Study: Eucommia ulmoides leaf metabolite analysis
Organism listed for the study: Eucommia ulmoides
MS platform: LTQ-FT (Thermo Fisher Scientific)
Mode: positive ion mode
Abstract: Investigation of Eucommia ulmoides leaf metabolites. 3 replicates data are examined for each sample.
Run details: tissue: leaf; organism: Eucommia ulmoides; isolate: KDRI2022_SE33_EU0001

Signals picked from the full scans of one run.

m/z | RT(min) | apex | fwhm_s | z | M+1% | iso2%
235.181 | 13.46 | 4.2e4 | 8 | - | - | -
609.256 | 13.46 | 3.4e4 | 439 | 1 | 46 | -
364.160 | 13.46 | 2.7e4 | 13 | - | - | -
643.233 | 13.46 | 1.9e4 | 21 | - | - | -
489.228 | 13.46 | 1.7e4 | 15 | - | - | -
270.155 | 13.46 | 1.5e4 | 6 | - | - | -
533.184 | 13.46 | 1.2e4 | 12 | - | - | -
308.001 | 13.50 | 4.5e4 | 33 | 1 | 13 | 76
511.201 | 13.50 | 3.2e4 | 12 | - | - | -
519.217 | 13.50 | 3.1e4 | 10 | - | - | -
527.166 | 13.50 | 2.5e4 | 17 | - | - | -
509.284 | 13.50 | 2.2e4 | 12 | - | - | -
489.203 | 13.50 | 2.1e4 | 15 | 1 | 22 | -
810.373 | 13.50 | 2.0e4 | 375 | 2 | 84 | -
555.240 | 13.50 | 1.7e4 | 17 | - | - | -
535.182 | 13.50 | 1.5e4 | 15 | - | - | -
853.389 | 13.50 | 1.4e4 | 19 | 1 | 51 | -
575.209 | 13.50 | 1.2e4 | 27 | - | - | -
621.239 | 13.53 | 3.5e4 | 13 | 1 | 33 | -
633.214 | 13.53 | 1.6e4 | 10 | - | - | -
370.119 | 13.53 | 1.5e4 | 6 | - | - | -
270.155 | 13.53 | 1.2e4 | 8 | - | - | -
511.213 | 13.57 | 1.3e4 | 27 | - | - | -
366.176 | 13.64 | 5.2e4 | 9 | 1 | 19 | -
365.164 | 13.64 | 3.6e4 | 9 | - | - | -
615.237 | 13.64 | 2.3e4 | 13 | - | - | -
810.902 | 13.64 | 1.9e4 | 32 | - | - | -
371.122 | 13.64 | 1.8e4 | 9 | - | - | -
311.113 | 13.64 | 1.7e4 | 9 | - | - | -
593.232 | 13.64 | 1.7e4 | 11 | 1 | 33 | -
399.126 | 13.68 | 4.7e4 | 30 | - | - | -
712.303 | 13.68 | 4.4e4 | 9 | 1 | 33 | -
308.001 | 13.68 | 4.1e4 | 34 | - | - | -
366.107 | 13.68 | 2.0e4 | 17 | 2 | 41 | -
491.336 | 13.68 | 1.7e4 | 24 | 1 | 51 | -
431.087 | 13.68 | 1.2e4 | 9 | - | - | -
567.219 | 13.71 | 3.0e4 | 10 | - | - | -
745.254 | 13.71 | 2.7e4 | 15 | 1 | 60 | -
531.169 | 13.71 | 2.1e4 | 12 | - | - | -
377.042 | 13.71 | 1.9e4 | 42 | - | - | -
526.214 | 13.71 | 1.6e4 | 11 | - | - | -
633.237 | 13.71 | 1.3e4 | 34 | - | - | -
635.205 | 13.71 | 1.3e4 | 23 | - | - | -
366.107 | 13.74 | 4.1e4 | 15 | - | - | -
621.225 | 13.74 | 1.7e4 | 6 | - | - | -
491.336 | 13.74 | 1.2e4 | 12 | - | - | -
753.294 | 13.78 | 5.1e4 | 12 | 1 | 39 | -
267.095 | 13.78 | 4.4e4 | 19 | - | - | -
488.161 | 13.78 | 3.2e4 | 14 | 2 | 54 | -
489.203 | 13.81 | 5.4e4 | 10 | 1 | 17 | -
661.224 | 13.81 | 4.3e4 | 17 | 2 | 82 | -
235.181 | 13.81 | 4.0e4 | 14 | - | - | -
629.187 | 13.81 | 4.0e4 | 16 | 1 | 25 | -
329.123 | 13.81 | 2.7e4 | 12 | - | - | -
956.343 | 13.81 | 2.5e4 | 10 | 2 | 91 | -
665.228 | 13.81 | 2.3e4 | 23 | - | - | -
605.220 | 13.81 | 1.8e4 | 16 | - | - | -
937.345 | 13.81 | 1.4e4 | 12 | 1 | 30 | -
365.164 | 13.84 | 5.8e4 | 12 | - | - | -
511.202 | 13.84 | 4.9e4 | 10 | 1 | 26 | -
539.171 | 13.84 | 4.8e4 | 29 | 2 | 67 | -
541.225 | 13.84 | 4.5e4 | 12 | - | - | -
246.116 | 13.84 | 4.0e4 | 10 | 1 | 20 | -
834.290 | 13.84 | 3.9e4 | 12 | 2 | 81 | -
1007.353 | 13.84 | 3.5e4 | 12 | 2 | 90 | -
489.213 | 13.84 | 2.7e4 | 12 | - | - | -
613.197 | 13.84 | 2.4e4 | 15 | - | - | -
489.229 | 13.84 | 2.2e4 | 12 | - | - | -
835.347 | 13.84 | 2.0e4 | 8 | - | - | -
246.112 | 13.84 | 1.5e4 | 12 | - | - | -
267.090 | 13.84 | 1.2e4 | 15 | - | - | -
509.235 | 13.88 | 5.4e4 | 10 | - | - | -
937.310 | 13.88 | 1.7e4 | 15 | - | - | -
478.178 | 13.88 | 1.3e4 | 7 | - | - | -
369.106 | 13.91 | 6.8e4 | 21 | - | - | -
329.123 | 14.00 | 7.3e4 | 15 | - | - | -
712.737 | 14.00 | 7.2e4 | 29 | 2 | 44 | -
1058.364 | 14.00 | 7.1e4 | 21 | 2 | 87 | -
1231.427 | 14.00 | 3.3e4 | 23 | 2 | 145 | -
460.169 | 14.00 | 3.3e4 | 11 | - | - | -
369.098 | 14.00 | 1.2e4 | 13 | - | - | -
473.166 | 14.03 | 4.9e4 | 23 | - | - | -
712.294 | 14.03 | 4.3e4 | 42 | - | - | -
355.134 | 14.03 | 3.3e4 | 27 | - | - | -
309.998 | 14.03 | 2.2e4 | 11 | - | - | -
712.222 | 14.03 | 1.9e4 | 37 | - | - | -
677.257 | 14.06 | 3.9e4 | 54 | - | - | -
693.204 | 14.06 | 3.4e4 | 13 | - | - | -
355.135 | 14.06 | 2.9e4 | 16 | - | - | -
1056.415 | 14.06 | 2.8e4 | 48 | 1 | 48 | -
385.090 | 14.06 | 2.7e4 | 25 | - | - | -
731.218 | 14.06 | 1.9e4 | 13 | - | - | -
364.144 | 14.06 | 1.8e4 | 13 | - | - | -
1038.406 | 14.06 | 1.8e4 | 35 | - | - | -
718.252 | 14.06 | 1.4e4 | 38 | - | - | -
365.159 | 14.06 | 1.3e4 | 33 | - | - | -
297.112 | 14.10 | 1.9e4 | 19 | - | - | -
315.123 | 14.13 | 2.7e4 | 46 | - | - | -
312.116 | 14.20 | 1.7e4 | 14 | - | - | -
621.209 | 14.20 | 1.4e4 | 34 | - | - | -
